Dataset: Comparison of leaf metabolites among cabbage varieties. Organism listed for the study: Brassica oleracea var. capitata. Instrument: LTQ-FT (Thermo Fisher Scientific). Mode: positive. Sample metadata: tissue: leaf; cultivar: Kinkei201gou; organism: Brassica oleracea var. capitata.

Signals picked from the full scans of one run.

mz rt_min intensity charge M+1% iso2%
352.321 52.28 2.1e4 - - -
864.654 52.28 1.4e4 - - -
641.271 52.28 1.3e4 - - -
716.523 52.28 1.2e4 - - -
469.400 52.31 2.8e4 1 49 -
1065.641 52.31 1.4e4 - - -
1123.505 52.31 9.8e3 - - -
443.334 52.31 9.6e3 - - -
438.379 52.31 8.7e3 - - -
1385.826 52.33 1.7e4 - - -
885.554 52.33 1.4e4 - - -
235.186 52.33 1.3e4 - - -
799.534 52.36 2.7e4 - - -
1125.614 52.36 2.4e4 - - -
570.458 52.36 1.1e4 - - -
925.273 52.36 1.1e4 - - -
794.562 52.36 1.1e4 - - -
1105.669 52.38 4.2e4 - - -
794.537 52.38 1.2e4 - - -
810.439 52.38 1.0e4 - - -
607.234 52.41 1.6e4 - - -
1219.781 52.41 1.1e4 - - -
795.582 52.43 3.5e4 - - -
1123.534 52.43 2.7e4 - - -
1142.661 52.43 2.0e4 - - -
643.588 52.43 1.2e4 - - -
1089.521 52.46 1.1e4 - - -
843.633 52.46 8.2e3 - - -
607.325 52.48 2.8e4 - - -
1140.572 52.48 1.1e4 - - -
1126.622 52.48 8.7e3 - - -
640.287 52.51 1.2e4 - - -
1118.765 52.51 9.9e3 - - -
223.524 52.51 7.6e3 - - -
1495.769 52.53 1.8e4 - - -
1122.646 52.53 1.7e4 - - -
639.283 52.53 1.5e4 - - -
842.623 52.53 1.2e4 - - -
1106.672 52.56 3.3e4 - - -
629.274 52.56 2.0e4 - - -
1386.828 52.56 1.4e4 - - -
655.277 52.58 3.4e4 - - -
997.570 52.58 1.8e4 1 77 -
540.947 52.61 2.6e4 - - -
1127.693 52.61 1.5e4 - - -
1022.771 52.61 1.5e4 - - -
1124.798 52.61 1.3e4 - - -
1065.639 52.61 1.3e4 - - -
606.284 52.61 1.2e4 - - -
815.507 52.63 1.5e4 - - -
726.344 52.63 1.3e4 - - -
656.280 52.66 1.3e4 - - -
724.338 52.66 1.2e4 - - -
610.211 52.66 8.0e3 - - -
309.997 52.70 2.7e4 - - -
378.018 52.70 1.5e4 - - -
266.232 52.70 1.5e4 - - -
556.174 52.70 8.1e3 - - -
816.640 52.70 7.9e3 - - -
1124.757 52.73 3.4e4 - - -
397.383 52.73 2.4e4 - - -
811.403 52.73 1.8e4 - - -
1107.677 52.73 1.6e4 - - -
555.176 52.73 1.4e4 - - -
726.391 52.73 1.1e4 - - -
482.405 52.73 1.1e4 - - -
827.563 52.76 1.2e4 - - -
352.259 52.76 7.6e3 - - -
648.353 52.78 2.0e4 - - -
810.939 52.78 9.4e3 - - -
998.288 52.78 7.9e3 - - -
1124.537 52.81 1.9e4 - - -
704.210 52.81 1.2e4 - - -
1134.745 52.81 1.1e4 - - -
1123.826 52.81 8.0e3 - - -
376.021 52.84 2.3e4 - - -
1123.794 52.84 1.6e4 - - -
1385.400 52.84 1.2e4 - - -
1125.763 52.84 1.2e4 - - -
1037.782 52.84 1.0e4 - - -
729.447 52.86 1.7e4 - - -
728.366 52.86 1.6e4 - - -
716.230 52.86 9.7e3 - - -
702.214 52.89 3.8e4 - - -
865.528 52.89 1.4e4 - - -
796.594 52.89 1.2e4 - - -
1118.766 52.89 8.5e3 - - -
308.000 52.92 4.1e4 - - -
382.029 52.92 3.0e4 - - -
1369.384 52.92 2.3e4 - - -
1140.581 52.92 1.5e4 - - -
1294.759 52.92 1.1e4 - - -
810.437 52.92 1.1e4 - - -
727.333 52.92 8.2e3 - - -
1140.736 52.92 7.6e3 - - -
724.509 52.92 7.6e3 - - -
1141.660 52.94 5.4e4 - - -
816.657 52.94 4.3e4 1 67 -
235.165 52.94 1.7e4 - - -
430.371 52.94 1.6e4 - - -
864.655 52.94 9.5e3 - - -
612.208 52.94 9.5e3 - - -
1121.642 52.97 2.6e4 - - -
1020.753 52.97 1.3e4 - - -
541.282 52.97 1.1e4 - - -
1382.398 52.97 9.5e3 - - -
554.176 53.00 3.0e4 - - -
726.326 53.00 2.2e4 - - -
778.512 53.00 1.6e4 - - -
1121.734 53.00 1.2e4 - - -
1139.575 53.02 2.2e4 - - -
1088.522 53.02 1.0e4 - - -
733.478 53.02 9.3e3 - - -
309.997 53.10 2.4e4 - - -
1383.401 53.10 1.4e4 - - -
818.414 53.10 1.4e4 - - -
885.554 53.10 9.0e3 - - -
726.332 53.13 1.9e4 - - -
1123.825 53.13 1.0e4 - - -
729.527 53.13 9.5e3 - - -
1385.404 53.13 8.1e3 - - -
308.000 53.16 3.6e4 - - -
497.111 53.16 1.9e4 - - -
1139.619 53.16 1.8e4 - - -
496.117 53.16 1.2e4 - - -
235.187 53.16 1.2e4 - - -
741.528 53.16 1.1e4 - - -
803.563 53.16 8.7e3 - - -
376.021 53.18 2.0e4 - - -
378.018 53.18 1.9e4 - - -
1123.507 53.18 1.1e4 - - -
1140.703 53.18 1.1e4 - - -
641.271 53.21 1.3e4 - - -
377.046 53.21 1.2e4 - - -
726.474 53.21 1.0e4 - - -
1316.742 53.24 2.4e4 - - -
235.165 53.24 2.2e4 - - -
708.468 53.24 2.0e4 - - -
1319.766 53.24 1.4e4 - - -
716.523 53.24 1.2e4 - - -
1139.732 53.24 1.2e4 - - -
811.402 53.24 9.2e3 - - -
556.173 53.24 8.9e3 - - -
493.117 53.27 5.1e4 1 25 -
728.523 53.29 2.0e4 - - -
628.499 53.29 1.5e4 - - -
739.510 53.29 1.4e4 - - -
710.484 53.29 1.3e4 - - -
1126.690 53.32 5.7e4 - - -
703.510 53.32 2.0e4 - - -
352.259 53.32 1.4e4 - - -
311.995 53.32 1.2e4 - - -
865.527 53.32 9.8e3 - - -
382.029 53.35 3.0e4 - - -
309.997 53.35 2.5e4 - - -
825.547 53.35 1.7e4 - - -
924.271 53.35 1.4e4 - - -
724.460 53.35 1.2e4 - - -
1320.774 53.35 1.0e4 - - -
1022.768 53.38 1.3e4 - - -
235.185 53.38 1.2e4 - - -
1124.721 53.43 5.0e4 - - -
308.000 53.43 3.5e4 - - -
1164.146 53.43 1.1e4 1 112 -
727.328 53.46 8.8e3 - - -
1140.737 53.46 7.6e3 - - -
430.371 53.49 1.2e4 - - -
852.248 53.49 8.6e3 - - -
309.991 53.49 7.6e3 - - -
376.021 53.51 1.8e4 - - -
584.473 53.51 1.4e4 - - -
998.766 53.51 9.1e3 - - -
495.114 53.54 5.6e4 - - -
731.463 53.54 2.6e4 - - -
469.354 53.54 2.3e4 - - -
266.232 53.54 1.3e4 - - -
643.588 53.54 1.2e4 - - -
925.271 53.54 1.1e4 - - -
810.939 53.54 8.2e3 - - -
309.997 53.57 2.7e4 - - -
540.447 53.57 1.6e4 - - -
376.021 53.60 1.6e4 - - -
539.625 53.60 1.3e4 - - -
1084.516 53.60 8.1e3 - - -
616.407 53.63 1.3e4 - - -
732.466 53.63 1.2e4 - - -
725.495 53.65 4.5e4 - - -
382.029 53.65 2.5e4 - - -
826.560 53.65 2.5e4 - - -
810.437 53.65 9.9e3 - - -
707.432 53.65 7.6e3 - - -
617.420 53.68 4.9e4 1 39 -
381.035 53.68 4.0e4 - - -
235.165 53.68 2.2e4 - - -
266.232 53.68 1.5e4 - - -
615.404 53.71 3.0e4 - - -
599.386 53.71 2.7e4 1 38 -
811.402 53.71 1.0e4 - - -
599.430 53.71 9.9e3 - - -
1088.520 53.71 9.8e3 - - -
